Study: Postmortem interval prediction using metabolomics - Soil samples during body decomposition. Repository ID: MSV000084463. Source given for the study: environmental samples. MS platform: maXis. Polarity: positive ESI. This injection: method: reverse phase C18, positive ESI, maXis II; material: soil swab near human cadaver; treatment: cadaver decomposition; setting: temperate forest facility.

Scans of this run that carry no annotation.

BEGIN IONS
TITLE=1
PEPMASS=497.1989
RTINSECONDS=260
261.1095 100
497.1971 74
259.0898 25
437.1838 15
495.2156 14
377.1603 11
233.0751 10
317.1411 7
121.0913 7
235.1342 6
175.1061 6
337.0607 6
338.0939 6
316.0479 6
243.0978 6
262.1113 6
156.0998 5
317.1133 5
495.2852 5
261.0432 5
169.0853 5
494.3021 5
151.0744 5
375.1362 5
126.0570 5
494.2423 5
449.2278 5
463.2864 5
232.1388 5
313.0952 5
323.1939 5
253.1417 4
495.1620 4
133.1007 4
91.0541 4
183.1196 4
END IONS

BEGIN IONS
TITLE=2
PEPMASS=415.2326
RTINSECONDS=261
415.2318 100
227.1192 23
261.1117 18
395.2502 15
397.2176 14
171.0994 12
189.1109 12
253.1389 10
125.0875 10
235.1291 9
153.0803 9
181.0996 9
132.0915 8
209.1034 8
247.1346 8
413.2809 8
157.1020 7
257.1393 7
253.1805 7
271.1158 7
399.0876 7
355.1401 6
98.0984 6
131.0591 6
205.1423 6
212.0292 6
261.1681 6
261.0405 6
155.1114 6
413.2026 6
307.1030 6
107.0773 5
246.9180 5
175.1111 5
167.0710 5
203.1266 5
END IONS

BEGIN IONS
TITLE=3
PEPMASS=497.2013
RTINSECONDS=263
497.1974 100
261.1074 95
437.1742 21
438.1748 16
495.2449 12
157.1026 12
233.0749 12
495.2701 12
377.1620 10
259.0929 10
375.1468 9
143.1029 9
272.1031 9
175.0956 8
494.1828 8
119.0887 7
167.0965 7
317.1100 7
365.1346 7
317.1432 7
257.1162 7
337.0937 7
481.2520 7
479.3073 6
495.3339 6
165.0600 6
93.0692 6
189.1192 6
262.1765 6
385.1983 6
236.1367 6
370.1321 6
235.1256 6
495.1846 6
165.0882 6
210.0409 6
END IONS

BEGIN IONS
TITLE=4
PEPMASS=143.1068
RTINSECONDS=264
143.1040 100
131.9759 8
84.9625 8
125.0960 7
END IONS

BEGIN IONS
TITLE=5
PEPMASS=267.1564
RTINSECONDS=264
99.0454 100
248.2412 89
211.0995 86
265.1422 81
79.0558 79
209.0158 76
221.1714 76
135.0832 71
177.0955 70
191.1489 67
245.0634 64
251.1978 60
235.0762 57
220.1763 56
249.2009 54
251.1765 50
246.0616 43
END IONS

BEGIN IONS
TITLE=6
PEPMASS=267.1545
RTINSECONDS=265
267.1517 100
249.1394 22
139.1118 17
96.0902 15
221.1859 13
203.1059 11
221.1552 11
251.1526 11
251.1179 10
109.0752 10
164.1114 10
188.0749 10
169.1229 9
263.0809 9
265.1072 9
233.1874 9
207.1023 8
195.1253 8
155.0965 5
END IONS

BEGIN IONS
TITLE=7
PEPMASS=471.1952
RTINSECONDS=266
261.1076 100
233.0811 44
227.1302 28
259.0938 17
262.1124 15
468.2525 12
337.0885 12
155.1078 9
160.0913 9
251.2031 9
267.1269 9
284.1582 9
191.0751 8
165.1315 8
265.1436 7
234.0801 7
437.2923 7
211.1301 7
455.0971 7
137.1006 7
193.1295 7
234.1352 7
260.0743 7
159.0580 7
217.1036 7
223.1819 7
278.1841 7
319.1944 6
434.2786 6
178.0281 6
417.2884 6
257.2028 6
233.0351 6
283.1534 6
299.2437 6
369.1212 6
END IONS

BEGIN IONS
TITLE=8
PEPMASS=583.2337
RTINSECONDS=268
583.2315 100
523.2162 18
463.1984 14
201.1282 13
581.3579 11
581.2949 9
403.1636 8
524.2173 7
580.3585 7
523.1527 6
343.1475 5
464.1808 5
267.1613 5
283.1292 5
380.2165 4
337.0937 4
269.1436 4
523.0836 4
117.0723 4
375.2216 4
404.1746 4
409.2161 4
337.0578 3
91.0565 3
251.1280 3
258.8590 3
268.1387 3
299.1425 3
276.1793 3
261.1191 3
93.0730 3
233.0750 3
245.1378 3
347.1854 3
360.1725 3
495.2276 3
END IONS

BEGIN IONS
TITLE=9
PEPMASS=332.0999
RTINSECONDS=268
149.0603 100
295.1819 13
315.1665 12
139.0406 12
294.2027 12
210.0822 11
150.0666 11
330.2305 11
256.1603 10
181.1290 10
183.1035 10
165.0874 9
177.0940 9
312.1905 9
99.0843 9
123.0203 9
135.0768 9
167.0446 9
276.0446 9
105.0195 8
127.0803 8
218.1965 8
233.0695 8
174.1228 8
315.1296 8
330.1767 8
209.0724 7
246.1609 7
283.1224 7
295.2199 7
281.1146 6
243.0923 6
140.1122 6
277.2119 6
153.1226 6
218.9695 6
END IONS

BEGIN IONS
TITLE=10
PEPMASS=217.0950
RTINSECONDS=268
217.0914 100
199.1217 16
105.0371 16
177.0829 15
119.0799 15
187.1824 14
197.0043 11
215.0272 11
100.0586 10
98.0673 4
END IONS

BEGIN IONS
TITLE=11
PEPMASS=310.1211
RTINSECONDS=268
166.9570 100
279.0821 87
291.1965 77
275.2000 65
293.2110 62
293.1833 57
100.0214 53
197.9964 50
254.0640 43
101.0582 42
97.0591 40
279.1396 40
193.0793 39
273.1765 37
184.9259 37
157.0886 35
181.1242 35
118.0363 34
189.1265 33
233.1963 31
161.1006 31
255.0568 31
117.0656 30
205.1228 30
223.0210 30
149.0605 29
258.1694 29
211.1629 28
256.1708 28
262.9818 28
308.1841 28
85.0597 27
183.1230 27
263.1743 27
116.0199 26
285.0825 26
END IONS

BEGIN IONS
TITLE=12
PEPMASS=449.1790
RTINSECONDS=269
449.1785 100
245.1361 12
429.2521 9
259.1548 8
447.2030 7
333.0956 6
447.2635 5
261.1052 5
447.2401 4
241.1396 4
227.1297 4
411.2454 3
233.0818 3
334.0821 2
189.1153 2
155.0817 2
109.0609 2
242.1494 2
349.1570 2
259.1200 2
239.0615 2
246.1468 2
195.0930 2
430.2542 2
291.1528 2
167.0730 2
343.1974 2
203.1261 1
242.1774 1
191.1091 1
233.0504 1
261.0486 1
264.1293 1
286.9816 1
171.0953 1
260.1213 1
END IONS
